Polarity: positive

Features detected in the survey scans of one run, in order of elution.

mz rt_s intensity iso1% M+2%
106.907 650 1.6e1 - -
391.810 650 1.0e1 - -
128.030 650 1.0e1 - -
291.891 651 1.8e1 - -
391.287 651 1.7e1 - -
223.989 651 1.1e1 - -
256.901 651 8.1e0 - -
102.093 651 7.1e0 - -
101.343 651 3.3e0 - -
101.070 652 2.0e1 - -
133.933 652 1.0e1 - -
155.974 652 7.1e0 - -
149.930 653 2.2e1 - -
109.968 653 2.0e1 - -
111.970 653 1.1e1 - -
223.063 653 9.1e0 - -
165.977 653 5.1e0 - -
297.078 654 1.6e1 - -
100.475 654 1.3e1 - -
183.967 654 7.4e0 - -
113.015 656 1.5e1 - -
100.148 656 9.6e0 - -
174.963 656 6.1e0 - -
106.514 656 5.1e0 - -
103.961 657 1.6e1 - -
704.573 657 5.1e0 - -
101.202 657 5.1e0 - -
108.963 658 1.7e1 - -
242.883 658 1.4e1 - -
248.869 658 9.1e0 - -
281.248 658 5.1e0 - -
109.973 659 1.4e1 - -
178.994 660 2.3e1 - -
159.966 660 1.4e1 - -
256.915 660 1.3e1 - -
184.927 661 2.2e1 - -
153.960 662 1.7e1 - -
100.841 662 6.1e0 - -
244.889 663 1.7e1 - -
135.972 664 2.1e1 - -
